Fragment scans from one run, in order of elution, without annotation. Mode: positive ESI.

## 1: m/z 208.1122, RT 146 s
weak, up to 5%	83.0604	120.9807	124.0872	136.1125	148.0870	149.0596	150.0660	162.0076	162.0916	165.1134	166.0974	184.9682	190.1230
medium, 5 to 25%	102.9703	125.9863	143.9969
strong, 25 to 60%	84.9598
very strong, over 60%	208.1124

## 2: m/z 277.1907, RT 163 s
weak, up to 5%	81.0701	108.0809	111.0805	122.0963	123.0806	129.0244	134.0605	160.0764	171.1029	171.1249	176.1065	186.0913	194.8602	196.1137	212.1436	212.8712	213.9231	230.1544	241.1403	247.0983	259.1523	260.1427	262.1190
medium, 5 to 25%	84.9597	148.0757	186.1280	190.1225	215.1261	240.1379	248.8920	258.1488	261.1141
strong, 25 to 60%	230.8813	232.1331
very strong, over 60%	214.1226

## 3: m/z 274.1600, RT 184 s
weak, up to 5%	228.1386	231.1574	242.1173	255.1573	256.1682
medium, 5 to 25%	256.1336
very strong, over 60%	274.1593

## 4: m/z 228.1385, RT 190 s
weak, up to 5%	55.0547	79.0544	84.9598	107.0854	119.0856	123.1170	135.1166	149.1325	151.1482	157.0885	171.1044	172.0768	173.1160	177.0179	181.9509	186.0916	193.1584	210.1276
medium, 5 to 25%	67.0546	69.0702	81.0701	83.0857	93.0701	97.1009	109.1013	121.1013	133.1011	158.0966	163.9400	175.1479	177.1638	187.1124
strong, 25 to 60%	95.0856	172.1122	186.1278
very strong, over 60%	228.1367

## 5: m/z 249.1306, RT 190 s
weak, up to 5%	80.9480	105.0700	162.0429	165.0916	188.1436	192.1386	199.1484	206.1542	207.1572	235.0990
very strong, over 60%	249.1293

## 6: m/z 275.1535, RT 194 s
weak, up to 5%	81.0698	95.0851	136.1118	148.0756	162.0918	172.1115	174.0908	186.0906	188.1064	190.1222	200.1062	214.1217	216.1387	217.1414	228.1380	228.1747	229.0676	229.1775	230.1537	242.1172	246.1842	256.1326	257.1715	260.1298
medium, 5 to 25%	256.1682	258.1276
very strong, over 60%	275.1543

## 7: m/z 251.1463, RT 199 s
weak, up to 5%	80.9481	91.0543	105.0699	107.0856	119.0855	145.1009	192.0804	196.0754	197.0831	201.1642	211.0952	234.1277	235.1352	237.1146
medium, 5 to 25%	210.0916
very strong, over 60%	251.1463

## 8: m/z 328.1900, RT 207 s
weak, up to 5%	186.0909	196.1124	212.1064	286.2115	296.1644
medium, 5 to 25%	95.0857	101.0709	119.0492	121.1013	157.0649	171.0813	172.1122	186.1280	200.1064	200.1436	224.1436	226.1231	226.1593	240.1382	240.1751	254.1540	266.1539	273.1674	284.1641	287.1837	292.1695	299.1301	311.1811
strong, 25 to 60%	214.1230	268.1694	282.1847
very strong, over 60%	228.1385	242.1542	272.1642	286.1797	310.1813

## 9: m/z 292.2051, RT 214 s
weak, up to 5%	95.0856	109.1013	121.0887	164.1068	178.1223	192.1385	206.1549	218.0966	222.0926	222.1278	232.1112	233.1194	236.1068	236.1432	246.1827	247.1321	248.1419	249.1144	250.1213	274.1222	275.1612
medium, 5 to 25%	231.1042	251.1461	265.1413	273.1464	274.1577
strong, 25 to 60%	246.1276	264.1381
very strong, over 60%	292.2054

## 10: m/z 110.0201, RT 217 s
weak, up to 5%	56.9653	72.9374	79.0180	86.0065	88.0231	90.9477	97.0095
medium, 5 to 25%	77.9989	88.0043	96.0093
very strong, over 60%	87.0041

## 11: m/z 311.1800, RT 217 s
weak, up to 5%	59.0608	95.0855	109.1014	111.0441	123.1168	125.0596	163.1116	172.1119	181.1223	191.1069	198.0913	200.1067	212.1069	238.1156	250.1587	254.1544	256.1269	264.1754	266.1621	269.1725	270.1851	282.1845	283.1876	294.1836
medium, 5 to 25%	57.0704	153.0547	181.0496	210.1206	255.1226	265.1604	268.1693	292.1695	293.1731	311.1836
very strong, over 60%	209.1174	237.1122

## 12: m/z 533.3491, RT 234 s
weak, up to 5%	109.1013	118.0865	119.0858	217.1958	255.1580	256.1828	265.1618	277.1612	278.1629	280.1815	291.1773
medium, 5 to 25%	254.1541	255.1781	268.1813
strong, 25 to 60%	279.1774
very strong, over 60%	267.1776

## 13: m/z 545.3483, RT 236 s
weak, up to 5%	95.0860	243.1781	254.1531	256.1807	266.1531	269.1958	272.1433	275.1480	277.1625	278.1599	289.1623	292.1808	303.1767
medium, 5 to 25%	255.1780	268.1809	280.1812
strong, 25 to 60%	291.1774
very strong, over 60%	267.1775	279.1774

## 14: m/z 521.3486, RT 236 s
weak, up to 5%	95.0864	102.0919	109.1020	121.1019	123.1175	135.1174	217.1955	243.1565	266.1537	269.1927	280.1807	291.1779
medium, 5 to 25%	242.1539	243.1779	254.1535	256.1820	268.1815
strong, 25 to 60%	279.1774
very strong, over 60%	255.1778	267.1775

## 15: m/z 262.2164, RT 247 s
weak, up to 5%	233.0836	234.0911	247.0996
very strong, over 60%	262.2165

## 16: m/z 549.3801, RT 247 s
weak, up to 5%	95.0873	109.1030	123.1186	135.1169	149.1345	231.2102	255.1779	256.1685	257.1939	267.1782	271.1898	272.2946	279.1779	280.1804	283.1847	291.1764	294.1966	295.2093
medium, 5 to 25%	268.1690	270.1978	282.1965	293.1932
strong, 25 to 60%	269.1936
very strong, over 60%	281.1932

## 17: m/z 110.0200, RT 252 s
weak, up to 5%	72.9374	86.0065	90.9477	97.0096
medium, 5 to 25%	77.9989	88.0043	96.0093
very strong, over 60%	87.0042

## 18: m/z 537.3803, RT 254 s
weak, up to 5%	77.0057	81.0701	95.0855	97.1012	109.1014	119.0490	123.1169	135.1167	149.1326	163.1481	219.2124	231.2102	257.1727	258.1955	264.1384	274.2161	276.1370	280.1693	282.2791	283.2081	294.1967
medium, 5 to 25%	245.1928	256.1699	258.2789	268.1698	270.1979	282.1974
strong, 25 to 60%	257.1936	293.1933
very strong, over 60%	269.1936	281.1932

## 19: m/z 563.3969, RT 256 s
weak, up to 5%	77.0061	81.0702	95.0856	109.1012	121.1012	123.1169	135.1169	137.1327	149.1324	163.1482	231.2103	257.1933	258.2792	268.1690	270.1979	271.2109	280.1688	296.2111	305.1917	306.1964	307.2101
medium, 5 to 25%	269.1934	282.1965	284.2125	293.1930	294.1961	295.2097
very strong, over 60%	281.1933	283.2090

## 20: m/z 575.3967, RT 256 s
weak, up to 5%	77.0061	95.0854	109.1011	121.1014	123.1167	133.1015	243.2114	258.2780	269.1935	271.2106	280.1697	282.1954	291.1787	292.1757	296.2107	306.1964	307.2109	330.3006
medium, 5 to 25%	281.1935	284.2124	294.1963	295.2096	305.1925
very strong, over 60%	283.2091	293.1932

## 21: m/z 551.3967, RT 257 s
weak, up to 5%	77.0058	81.0699	83.0856	95.0856	97.1010	109.1013	121.1011	123.1168	135.1170	137.1329	149.1330	219.2113	258.1961	259.2831	294.1966	296.2118	305.1929	306.1954	307.2098
medium, 5 to 25%	257.1936	258.2790	268.1694	270.1976	271.2109	281.1933	282.1928	284.2124	293.1929
strong, 25 to 60%	295.2095
very strong, over 60%	269.1935	283.2090

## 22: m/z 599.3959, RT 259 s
weak, up to 5%	77.0057	84.0811	95.0858	109.1014	184.1701	216.1236	257.1942	272.2012	304.1783	315.1774	317.2301	320.2046	331.2079	599.3917
medium, 5 to 25%	102.0914	123.1170	269.1938	271.2086	281.1935	282.1875	284.2083	294.1963	296.2110	303.1772	306.1958	308.2104	318.1958	319.2110	329.1945	330.3000
strong, 25 to 60%	283.2095	293.1931	317.1935
very strong, over 60%	295.2090	305.1929	307.2091

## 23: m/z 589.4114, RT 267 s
weak, up to 5%	77.0064	81.0704	89.0601	95.0856	109.1013	119.0861	121.1017	123.1168	135.1169	137.1322	149.1328	163.1483	245.2269	271.2095	281.1949	284.2131	288.2320	303.1762	305.1932	306.1903	309.2234	317.1927	318.1942	320.2096	331.2097
medium, 5 to 25%	282.1847	293.1924	294.1846	296.2120	297.2261	308.2119	319.2092
strong, 25 to 60%	283.2095	307.2087
very strong, over 60%	295.2088

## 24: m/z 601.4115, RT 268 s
weak, up to 5%	81.0713	87.0455	89.0613	95.0871	109.1027	149.1340	174.0931	245.2279	257.2273	271.2095	282.1848	284.2114	293.1932	306.1893	309.2263	317.1934	318.1929	320.2105
medium, 5 to 25%	283.2097	294.1852	296.2115	297.2260	305.1931	308.2113	331.2101
strong, 25 to 60%	319.2092
very strong, over 60%	295.2090	307.2087

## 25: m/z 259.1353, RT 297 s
weak, up to 5%	231.1044	232.1124
medium, 5 to 25%	244.1120	245.1198
very strong, over 60%	259.1354

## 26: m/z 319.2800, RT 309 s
weak, up to 5%	81.0699	95.0858	109.1012	121.1015	123.1168	174.0914	210.0912
very strong, over 60%	319.2824

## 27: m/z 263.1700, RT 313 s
weak, up to 5%	55.0545	83.0857	180.0804	182.0966	194.0966	196.1125	219.1048	220.1121	222.1281	233.1205	236.1431
medium, 5 to 25%	208.1123	221.1201	234.1279	235.1354	249.1492
strong, 25 to 60%	248.1435
very strong, over 60%	263.1666

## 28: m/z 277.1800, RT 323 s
weak, up to 5%	55.0540	83.0848	97.1002	182.0969	194.0966	195.1032	209.1188	210.1271	219.1035	220.1127	221.1199	233.1190	247.1347	250.1587
medium, 5 to 25%	196.1121	208.1122	222.1279	234.1277	235.1350	236.1434	248.1433	249.1504	263.1627
very strong, over 60%	262.1589	277.1823

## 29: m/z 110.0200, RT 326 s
weak, up to 5%	72.9373	86.0065	90.9477	97.0096
medium, 5 to 25%	77.9989	88.0042	96.0093
very strong, over 60%	87.0041

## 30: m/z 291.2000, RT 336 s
weak, up to 5%	55.0548	69.0707	80.9482	83.0856	97.1012	109.1012	194.0975	195.1042	196.1125	209.1206	210.1284	220.1129	221.1205	233.1215	234.1497	235.1356	236.1444	247.1349	249.1501	263.1653	277.1795
medium, 5 to 25%	208.1126	222.1282	234.1279	262.1593	276.1746
strong, 25 to 60%	248.1435
very strong, over 60%	291.1985

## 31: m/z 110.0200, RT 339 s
weak, up to 5%	69.0450	70.0655	72.9374	86.0065	90.9477	97.0096
medium, 5 to 25%	77.9989	88.0043	96.0094
very strong, over 60%	87.0042

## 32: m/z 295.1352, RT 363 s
weak, up to 5%	61.9660	255.9548	280.1119
very strong, over 60%	295.1350

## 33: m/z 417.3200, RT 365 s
weak, up to 5%	80.9481	108.1065	109.1009	123.1168	280.9126	387.2058
very strong, over 60%	417.3189

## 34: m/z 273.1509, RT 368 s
weak, up to 5%	68.9981	94.1219	107.9204	119.1285	168.0745	177.0912	220.1682	231.1247
medium, 5 to 25%	232.0694	258.1275
very strong, over 60%	273.1511

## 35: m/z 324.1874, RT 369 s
weak, up to 5%	62.9337	87.0444	284.2966	310.1671
medium, 5 to 25%	281.1333	295.1506	309.1639
very strong, over 60%	324.1880

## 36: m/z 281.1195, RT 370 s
weak, up to 5%	53.9619	249.1554
very strong, over 60%	281.1197

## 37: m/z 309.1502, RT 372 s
weak, up to 5%	68.8801	98.0110	162.0409	218.8230	265.7187	274.9144
medium, 5 to 25%	294.1292
very strong, over 60%	309.1507

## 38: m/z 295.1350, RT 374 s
weak, up to 5%	67.0178	195.8663
very strong, over 60%	295.1350

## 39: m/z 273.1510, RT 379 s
weak, up to 5%	53.0131	112.9581	148.1071	149.8370	180.2334	188.9290	232.0696
medium, 5 to 25%	258.1277
very strong, over 60%	273.1513

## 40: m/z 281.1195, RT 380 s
weak, up to 5%	54.0774	174.9189
very strong, over 60%	281.1195

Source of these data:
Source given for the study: environmental samples
Acquired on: Q Exactive
Preparation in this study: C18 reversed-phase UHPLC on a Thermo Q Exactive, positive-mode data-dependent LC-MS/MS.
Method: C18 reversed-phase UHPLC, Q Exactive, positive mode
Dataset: EMP 500 Metabolomics
